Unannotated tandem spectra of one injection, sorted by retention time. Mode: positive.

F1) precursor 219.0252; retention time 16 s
strong (>30%): 219.0254
medium (5-30%): 90.9764 104.1082 122.0236 147.1136 148.9524 149.9880 151.0276 175.1208 177.0094 177.0644
weak (<5%): 84.9625 90.9530 116.9867 129.0983 143.0175 158.0073 159.0455 172.0437 183.1131 203.0378

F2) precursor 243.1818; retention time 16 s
strong (>30%): 104.1062
medium (5-30%): 105.1087 203.0489 243.1812

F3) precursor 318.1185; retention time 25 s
strong (>30%): 137.0448 182.0802
medium (5-30%): 110.0709 119.0498 123.0441 136.0750 138.0492 165.0541
weak (<5%): 113.0319 147.0405 147.1102 183.0818

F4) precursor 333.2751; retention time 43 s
strong (>30%): 331.2556 333.2724
medium (5-30%): 84.0819 98.9734 116.0734 129.1004 133.0608 141.0975 147.1105 150.0198 175.1125 180.1294 186.1225 186.9390 187.1049 201.1212 214.1183 215.1028 216.0948 217.0810 219.1134 221.1464 222.1591 224.1765 233.1006 233.1144 234.1175 259.0054 278.1954 283.9767 304.1557 313.1519 315.1172 317.1525 331.1063 331.1859

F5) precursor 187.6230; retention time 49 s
strong (>30%): 84.0781 86.0957 129.1043 130.0865 143.1165 171.1110
medium (5-30%): 85.0873 98.9741 101.0783 104.0427 104.0561 119.9754 131.9715 135.8945 139.0837 141.0688 141.1018 141.9627 142.1211 144.0652 146.0164 147.1096 158.9429 159.0972 159.1194 164.1008 165.1180 167.1126 169.0924 175.1203

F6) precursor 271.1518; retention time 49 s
strong (>30%): 271.1522
medium (5-30%): 84.0819 147.1092 199.1069
weak (<5%): 116.0675 129.1019 130.0853 130.1048 131.0871 132.9661 133.0497 137.0474 141.1001 149.0091 161.0572 165.0582 167.0597 167.8120 169.9930 178.0593 181.0959 182.0825 186.7801 200.1050 211.1105 218.1526 224.1006 224.7952 226.1074 227.0023 227.1021 229.0183 243.0190 249.0114 253.0693 255.1319

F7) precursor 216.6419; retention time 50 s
strong (>30%): 84.0785 132.9574 155.9728 173.9828 192.9771 199.1062 215.1347
medium (5-30%): 85.0299 98.9752 100.0758 101.1086 111.9859 113.0600 116.9286 125.9873 130.0876 134.9587 134.9717 141.0986 142.9518 147.1096 150.9716 152.0869 154.1014 157.1313 171.1505 175.1178 177.0082 187.1102 188.1170 192.1257 193.0000 193.1336 198.1124 210.8076 215.0951

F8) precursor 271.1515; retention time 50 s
strong (>30%): 271.1501
medium (5-30%): 84.0814 129.0977 137.0445 138.0487 141.1005 147.1117 181.0952 199.1064 218.1426 227.1022
weak (<5%): 110.0707 112.0340 114.0516 119.0475 125.0351 130.0864 135.1132 136.0751 139.0484 141.0150 144.0662 169.0926 173.0905 186.1206 193.0829 200.1140 201.1239 210.1643 220.1364 228.0939 229.2177 230.9895 242.0141 262.1468 264.1403

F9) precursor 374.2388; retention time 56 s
strong (>30%): 374.2379
medium (5-30%): 129.1039 130.0859 133.0611 137.0444 143.1163 147.1129 155.0788 171.1136 189.1269 193.0974 204.1341 205.1319 228.1326 245.1141 339.2044
weak (<5%): 93.0511 134.0259 147.0760 168.0669 184.9719 186.1158 215.1496 229.1346 234.9970 244.9422 246.1443 285.1567 308.1678 317.2247 318.2208 347.1659 353.1084 357.1782 366.1945 372.2293

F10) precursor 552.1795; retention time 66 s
strong (>30%): 152.0558 284.0978
medium (5-30%): 135.0289 137.0464 242.0593 284.0572
weak (<5%): 153.0559 269.0801 285.0946 291.0728 303.1345 371.1022 419.0723 550.2448

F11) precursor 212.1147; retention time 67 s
strong (>30%): 84.0444 120.0789 147.1135 203.1085 212.1172
medium (5-30%): 84.9611 102.0377 103.0554 121.0529 125.9827 129.0673 129.1024 130.0876 132.0783 142.9816 143.9942 146.9952 148.0359 148.9757 149.0602 153.9790 167.1494 168.9241 170.0251 172.9828 181.0245 185.1130 186.9265 188.0012 189.9725 191.9739 193.1558 194.1126 195.0965 195.1479 210.0764

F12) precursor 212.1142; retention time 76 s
strong (>30%): 120.0806 212.1181
medium (5-30%): 77.0355 84.0427 97.0987 98.9758 102.0463 103.0518 110.0681 121.0814 125.9844 128.0741 129.1072 136.0766 140.9564 143.0734 143.9988 147.1126 149.1300 149.9631 151.1109 153.9783 158.9730 160.9070 162.0013 167.0102 183.0209 195.1199 195.9315 203.1061 204.1332
weak (<5%): 130.1017 148.1214 165.9790

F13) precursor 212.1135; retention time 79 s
strong (>30%): 84.9593 120.0813 212.1173
medium (5-30%): 84.0792 86.0980 116.9851 120.1094 125.9862 129.0034 130.0888 142.0936 143.9940 150.9717 162.0067 163.0459 163.0639 163.0835 173.9622 198.1092 201.0508 207.9819
weak (<5%): 130.0487 168.0642 206.9759

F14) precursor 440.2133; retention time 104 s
strong (>30%): 355.1606
medium (5-30%): 110.0713 143.1164 171.1106 199.1059 217.1160 267.1111 355.6628 356.1567 396.1516 438.2193 440.2125
weak (<5%): 86.0966 221.1037 227.1001 284.1614 346.1551 390.6824 429.7156 437.7344 438.7125

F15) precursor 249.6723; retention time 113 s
strong (>30%): 86.0964 175.1177 199.1787 227.1731
medium (5-30%): 87.1007 200.1817 228.1775
weak (<5%): 116.0694 140.0825 158.0899

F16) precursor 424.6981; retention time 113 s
strong (>30%): 120.0799 424.6974
medium (5-30%): 86.0962 110.0706 121.0824 129.1008 158.0904 175.1174 191.1154 219.1136 255.1432 343.2062
weak (<5%): 84.0816 136.0746 147.1098 155.0815 159.0728 173.0565 192.1205 212.1400 231.0581 272.1668 288.0861 359.1160 415.6925 422.2193 422.2490 422.7430

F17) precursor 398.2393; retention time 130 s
strong (>30%): 86.0962 199.1791 227.1734 398.2389
medium (5-30%): 141.1020 158.0926 169.0956 175.1179 186.1234 199.1051 200.1822 227.1002 228.1756 229.1527 250.1377 269.1248 285.1560 298.2093 341.6971 384.1859 396.2113
weak (<5%): 116.0692 120.0800 129.1013 195.1103 201.1228 217.0838 244.1257 287.1310 292.1758 299.2170 341.1769 342.1780 396.7190

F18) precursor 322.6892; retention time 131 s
strong (>30%): 86.0965 322.6920
medium (5-30%): 84.0822 87.0984 104.0529 116.0678 120.0824 129.1036 136.0767 143.1178 157.1018 157.1333 158.0624 158.0910 175.1159 183.1136 187.1447 201.1212 229.1176 230.1190 232.1419 303.1765
weak (<5%): 84.0440 115.0827 132.1010 141.1008 155.0815 172.1068 181.0944 209.1335 214.1201 215.1205 227.0832 291.1635 299.8510 313.6854

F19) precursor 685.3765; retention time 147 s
strong (>30%): 685.3773
medium (5-30%): 129.0648 129.1020 155.0826 200.1037 217.1317 218.1475 555.2891 682.3699 683.3332
weak (<5%): 101.0715 136.0737 169.0942 181.0576 187.1075 198.0851 201.1019 215.1372 216.1417 226.1167 228.1337 243.1394 314.1477 342.1494 346.2005 356.1893 396.1847 425.1773 427.2256 455.1924 518.8224 535.2806 589.2837 668.3521 682.3036 683.8314

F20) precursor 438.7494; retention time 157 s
strong (>30%): 120.0801 129.1000 228.1698 304.1957 436.7484 438.7522
medium (5-30%): 86.0988 110.0637 118.0630 121.0826 132.1003 136.0758 141.0999 147.1112 173.1146 175.1149 177.0928 186.1241 187.1087 188.1097 201.1243 212.1052 213.1241 213.1620 214.1218 223.1095 229.1093 286.1102 343.1587 360.1781 375.2332 381.1854 427.1870 427.7219 436.9225 437.2100

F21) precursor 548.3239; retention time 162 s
strong (>30%): 86.0966 199.1800 548.3250
medium (5-30%): 120.0801 129.1017 183.1504 187.1433 197.1283 203.1017 211.1430 215.1364 227.1739 231.0969 244.1646 325.1867 358.2125 435.2425 436.2445 539.3208 539.8190 545.2874 545.7915 546.2883 546.7764
weak (<5%): 130.1047 147.1142 173.0924 200.1824 228.1774 245.1696 280.1647 302.1353 326.1917 328.2264 435.7376 528.2942

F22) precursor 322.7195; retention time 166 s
strong (>30%): 86.0971 143.1169 164.0703 171.1107 182.0790
medium (5-30%): 120.0821 124.0740 129.1013 136.0761 144.1208 147.1124 183.0807 183.1446 187.1420 197.1292 199.1774 211.1426 236.1720 260.1982 261.1948 284.1977 322.7180
weak (<5%): 75.0544 84.0821 101.1083 130.0868 150.0565 175.1190 181.1298 195.1360 198.1298 256.1245 276.1544 287.8233 288.1258 314.2165

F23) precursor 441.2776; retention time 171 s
strong (>30%): 86.0967 229.1537 441.2755
medium (5-30%): 84.0821 120.0788 129.0652 129.1033 136.0762 143.1159 147.1101 155.0808 171.1158 173.1303 183.1517 195.1515 199.1083 201.1206 210.1305 211.1396 213.1226 213.1645 215.1371 229.1148 230.1519 244.1625 326.2372 331.2055 356.2218 356.7245 369.2437 384.7368 438.7447 439.2411 439.2729 439.4873 439.7746

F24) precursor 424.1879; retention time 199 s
strong (>30%): 180.1008 303.1695
medium (5-30%): 86.0969 116.0732 123.0819 124.0738 129.1020 147.1117 159.0944 163.1093 180.0566 181.1065 182.0994 183.1459 197.1324 201.1184 207.1377 229.1154 241.1148 253.1113 262.1122 271.1607 273.1526 281.1273 282.0733 284.1021 302.1666 304.1748 340.2355 349.4334 359.1270 372.1861 377.1391 393.7339 398.1430 404.2117

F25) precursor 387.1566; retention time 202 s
strong (>30%): 180.1001
medium (5-30%): 126.0899 181.1041 305.1839 385.1662
weak (<5%): 86.0970 116.0716 120.0802 155.0812 163.1079 176.1464 195.0867 223.1034 303.1113 373.1161 378.7218 385.2190 387.1585

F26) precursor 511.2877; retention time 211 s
strong (>30%): 86.0970 120.0799 147.1130 155.0814 171.1452 173.1230 199.1459 201.1054 213.1240 229.1581 259.0970 397.1703 412.2164 508.5383 509.2596 511.2838
medium (5-30%): 84.0787 130.0859 136.0737 150.0587 169.1266 197.1666 219.1410 235.1109 243.1462 245.1323 359.2018 394.2020 401.2103 416.2008 447.2364 478.2614 489.0845 502.2699 508.8102 509.2953

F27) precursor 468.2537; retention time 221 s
strong (>30%): 129.1039 285.1609 344.1732 353.2445 468.2492
medium (5-30%): 110.0690 120.0786 157.0964 173.1264 185.1321 191.1181 201.1232 212.1325 213.1179 214.1180 229.1152 278.1546 280.1387 286.1609 311.1994 318.2266 329.1441 343.1607 345.1747 346.1718 388.9472 390.2202 392.6729 407.2802 428.2448 433.2697 454.2773 464.1202 465.7314 466.2183 466.2676

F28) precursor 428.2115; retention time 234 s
strong (>30%): 146.0254 409.2402
medium (5-30%): 83.0868 84.0374 86.0985 120.0830 123.0874 136.0750 149.0965 171.1106 181.1033 184.9486 207.1113 234.1594 246.1218 249.0770 249.2077 257.1882 273.1981 275.2017 277.1899 278.2195 285.1531 292.2048 293.2096 301.1500 330.1989 345.2373 365.8834 378.6797 408.1859 409.2113 410.2595 412.2525 417.4906 426.2080

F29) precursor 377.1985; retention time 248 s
strong (>30%): 277.2145 295.2250
medium (5-30%): 81.0705 99.0797 119.0887 151.1107 161.1331 163.1098 179.1419 181.1211 189.1072 209.1168 210.1207 227.1261 241.1925 259.2040 277.1735 278.2189 296.2296 375.1955 375.2761
weak (<5%): 125.0963 129.0694 131.0689 163.1481 180.1469 221.1535 231.2191 239.1236 260.1253 291.1911 295.1379 341.1840 357.1930 359.2128 361.1806

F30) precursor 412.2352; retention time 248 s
strong (>30%): 277.2173 279.2311 295.2268
medium (5-30%): 95.0875 99.0787 109.1047 125.0966 135.0780 137.1317 151.1441 161.1296 167.0640 168.1104 171.1053 179.1384 181.1227 189.1096 190.1133 195.1355 237.1888 259.2072 271.9507 280.2348 296.2311 359.1877 360.1953 369.1927 373.2663 377.2034 393.2254 394.2208 410.2337 412.2335
weak (<5%): 149.0951 177.1336 249.2243

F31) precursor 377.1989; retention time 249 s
strong (>30%): 99.0808 151.1109 161.1324 179.1425 277.2130 295.2217
medium (5-30%): 76.0207 119.0842 121.0986 127.0728 133.0282 147.1148 163.1084 180.1463 181.1104 189.1049 191.1006 209.1173 237.1477 250.1073 259.2010 275.1979 278.2224 283.1068 294.1729 295.1794 296.2305 309.6881 321.2171 321.2498 324.1422 340.2147 359.1838 360.1796 375.1912 375.3173

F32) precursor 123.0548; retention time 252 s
strong (>30%): 123.0541
weak (<5%): 113.9633

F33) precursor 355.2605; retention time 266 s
strong (>30%): 355.2622
medium (5-30%): 86.0967 105.0742 107.0871 109.0625 119.0849 120.0886 121.1028 127.0742 129.0638 145.0880 149.0959 159.1212 159.1324 163.1492 167.0713 175.1485 175.9778 209.1135 211.1431 216.0704 217.1281 227.1438 230.8598 251.1223 259.2006 269.1974 271.1368 291.1127 299.1625 303.2125 319.2325 320.2500 335.1761 353.2129 353.2480

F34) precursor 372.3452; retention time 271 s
strong (>30%): 372.3459
medium (5-30%): 216.1909 313.2168 353.2458 355.2570
weak (<5%): 95.0868 96.0933 121.1024 133.1022 147.1157 151.0786 157.1003 159.1151 171.1173 185.0909 185.1297 193.1236 196.1392 205.1180 211.1513 213.1622 221.1517 245.1562 247.1657 270.1979 272.2117 295.2173 299.2033 319.1580 335.1633 341.2036 354.2488 355.2124 356.2641 370.2322 370.2696

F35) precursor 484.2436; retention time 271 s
strong (>30%): 359.1584 484.2429
medium (5-30%): 113.0241 120.0801 152.0703 159.1153 164.0687 166.0827 175.1156 194.0816 237.1458 250.1199 265.1586 271.1413 272.1470 299.1432 301.1128 303.1682 319.2307 331.1600 349.1771 353.2552 360.1686 413.2928 417.2738 430.2363 430.2878 448.3068 462.6823 464.2184 465.1389 466.2269 472.2828 481.1807 481.2297 482.2169

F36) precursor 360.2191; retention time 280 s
strong (>30%): 358.3660 360.2206
medium (5-30%): 211.1463 247.1695 343.1937
weak (<5%): 163.1078 219.1785 237.1801 265.1773 325.1789 341.2442 344.2013

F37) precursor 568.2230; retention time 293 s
strong (>30%): 393.2096 411.2191 429.2400 447.2430 527.1968 545.2106
medium (5-30%): 86.0979 136.0721 156.0839 157.1317 293.2117 294.1807 343.4037 353.2453 355.2650 374.2757 394.2078 403.2299 408.3184 412.2228 430.2283 465.2568 469.2936 487.3031 488.3085 491.1605 491.3163 509.1870 528.1964 546.2095 546.2836 547.2123 551.2061 563.2886 566.2783 566.3808

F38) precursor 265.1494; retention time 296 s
strong (>30%): 81.0705 150.0607 215.1157 224.1289 233.1327 263.1491
medium (5-30%): 110.9990 111.1191 116.0385 131.0808 147.0805 147.1135 155.0737 164.0559 175.0263 185.0455 186.0842 199.0882 201.0856 205.0859 206.0263 206.0903 206.1110 208.0924 211.1194 212.1037 215.0951 226.7874 228.0713 232.1177 236.1364 242.1173 242.1316 246.0740 247.1665 254.1474

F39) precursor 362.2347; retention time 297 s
strong (>30%): 345.2083 362.2348
medium (5-30%): 83.0881 133.0987 135.1152 137.0996 145.0980 149.0946 151.1082 173.1365 213.1629 221.1864 231.1702 249.1820 250.1871 257.1572 346.2086
weak (<5%): 95.0873 125.1007 135.0781 137.0434 167.1046 171.1219 223.2121 230.0935 239.1448 243.2045 267.1920 279.2330 280.2391 325.2043 331.1632 332.1324 341.6839 343.2261 343.2742

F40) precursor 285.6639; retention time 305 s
strong (>30%): 224.1258 233.1307 242.1353 251.1356 254.1496 257.2468 263.1487 272.1581
medium (5-30%): 111.1182 113.0592 131.0442 140.0397 143.0851 159.1180 179.1571 186.2234 193.1046 194.0874 197.1037 197.1354 215.1193 215.2245 234.1334 242.1034 243.1367 246.0498 259.1914 260.1479 271.1371 274.1168 274.1526 275.2601 284.0913

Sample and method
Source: Mus musculus
Mass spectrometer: maXis
Preparation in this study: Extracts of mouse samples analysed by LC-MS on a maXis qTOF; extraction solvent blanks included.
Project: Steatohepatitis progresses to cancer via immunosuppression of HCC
